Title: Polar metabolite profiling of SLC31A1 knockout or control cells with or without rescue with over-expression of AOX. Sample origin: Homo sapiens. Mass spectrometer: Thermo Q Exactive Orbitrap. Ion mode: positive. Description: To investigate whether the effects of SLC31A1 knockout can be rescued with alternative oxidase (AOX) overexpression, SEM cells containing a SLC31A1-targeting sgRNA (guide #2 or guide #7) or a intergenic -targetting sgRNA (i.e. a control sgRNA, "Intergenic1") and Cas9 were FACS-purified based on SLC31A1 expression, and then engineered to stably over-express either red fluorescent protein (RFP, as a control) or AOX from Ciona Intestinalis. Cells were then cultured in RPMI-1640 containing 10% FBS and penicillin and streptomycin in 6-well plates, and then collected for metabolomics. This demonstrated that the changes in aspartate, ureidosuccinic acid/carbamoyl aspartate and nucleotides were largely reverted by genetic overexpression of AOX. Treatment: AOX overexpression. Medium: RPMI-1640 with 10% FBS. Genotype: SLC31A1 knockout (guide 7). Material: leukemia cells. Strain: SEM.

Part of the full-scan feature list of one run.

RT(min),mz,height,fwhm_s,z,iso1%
0.56,518.256,2.2e4,80,-,-
0.92,182.190,9.9e4,59,-,-
0.94,85.076,5.4e4,4,-,-
1.46,766.555,2.0e5,6,1,64
1.49,577.516,2.0e5,9,-,-
1.49,884.538,1.6e5,11,-,-
1.49,909.541,1.5e5,8,1,62
1.49,385.273,1.5e5,9,1,27
1.49,339.288,1.1e5,11,-,-
1.49,387.288,4.3e4,6,-,-
1.51,943.412,2.0e5,7,-,-
1.51,885.541,1.9e5,9,1,83
1.51,876.553,1.8e5,7,-,-
1.51,930.603,1.4e5,8,-,-
1.51,336.325,1.3e5,21,-,-
1.51,932.619,1.1e5,7,-,-
1.51,816.571,1.1e5,6,-,-
1.51,280.263,6.9e4,6,-,-
1.51,810.523,6.6e4,8,-,-
1.54,880.583,3.2e5,9,1,54
1.54,684.196,2.8e5,9,-,-
1.54,721.502,2.5e5,7,-,-
1.54,676.296,2.5e5,7,1,31
1.54,886.397,2.4e5,6,1,65
1.54,869.365,2.3e5,7,1,68
1.54,625.515,2.3e5,7,1,45
1.54,577.308,2.3e5,9,-,-
1.54,685.197,2.2e5,10,1,66
1.54,672.269,2.0e5,7,-,-
1.54,658.288,1.9e5,6,-,-
1.54,695.352,1.8e5,10,-,-
1.54,732.336,1.8e5,4,-,-
1.54,605.549,1.6e5,9,-,-
1.54,610.179,1.6e5,10,-,-
1.54,603.534,1.6e5,9,-,-
1.54,918.367,1.5e5,6,1,73
1.54,100.509,1.5e5,9,-,-
1.54,870.988,1.2e5,6,-,-
1.54,878.565,1.0e5,10,-,-
1.54,87.839,1.0e5,7,-,-
1.54,562.347,9.3e4,9,-,-
1.54,928.588,9.2e4,6,-,-
1.54,863.556,8.6e4,8,-,-
1.56,691.307,2.8e5,9,-,-
1.56,190.050,2.7e5,16,-,-
1.56,722.506,2.4e5,9,1,42
1.56,433.330,2.4e5,18,1,42
1.56,85.394,1.9e5,15,-,-
1.56,466.174,1.9e5,13,-,-
1.56,774.535,1.9e5,12,-,-
1.56,446.991,1.9e5,7,-,-
1.56,520.508,1.8e5,9,-,-
1.56,738.539,1.7e5,18,1,59
1.56,692.289,1.3e5,7,-,-
1.56,637.301,1.3e5,6,-,-
1.56,758.214,1.0e5,12,-,-
1.56,80.502,1.0e5,13,-,-
1.56,85.170,9.1e4,10,-,-
1.58,822.594,3.1e5,16,1,51
1.58,81.505,3.1e5,9,-,-
1.58,89.953,2.8e5,12,-,-
1.58,716.517,2.6e5,19,1,55
1.58,421.317,2.5e5,12,-,-
1.58,84.396,2.3e5,6,-,-
1.58,799.631,2.0e5,30,-,-
1.58,87.063,2.0e5,13,-,-
1.58,470.067,1.8e5,16,-,-
1.58,884.608,1.7e5,10,-,-
1.58,820.578,1.7e5,10,1,59
1.58,457.303,1.7e5,16,-,-
1.58,728.518,1.6e5,13,-,-
1.58,502.041,1.6e5,15,-,-
1.58,89.840,1.6e5,15,-,-
1.58,444.378,1.6e5,22,-,-
1.58,89.618,1.6e5,10,-,-
1.58,888.640,1.5e5,13,-,-
1.58,92.508,1.5e5,10,-,-
1.58,125.000,1.4e5,21,-,-
1.58,338.341,1.4e5,13,-,-
1.58,85.398,1.3e5,15,-,-
1.58,865.641,1.3e5,27,-,-
1.58,886.621,1.3e5,16,-,-
1.58,90.290,1.2e5,24,-,-
1.58,86.950,1.1e5,15,-,-
1.58,208.170,1.0e5,6,-,-
1.58,83.617,1.0e5,30,-,-
1.58,690.501,9.9e4,10,-,-
1.58,85.505,9.1e4,10,-,-
1.58,447.309,9.0e4,6,-,-
1.58,502.317,8.8e4,6,-,-
1.58,92.620,7.5e4,7,-,-
1.58,438.378,7.3e4,9,-,-
1.61,87.623,3.1e5,9,-,-
1.61,87.175,2.8e5,10,-,-
1.61,87.397,2.5e5,25,-,-
1.61,690.535,2.4e5,19,-,-
1.61,824.611,2.3e5,16,1,64
1.61,352.320,2.1e5,16,-,-
1.61,702.535,2.0e5,16,-,-
1.61,81.392,1.7e5,18,-,-
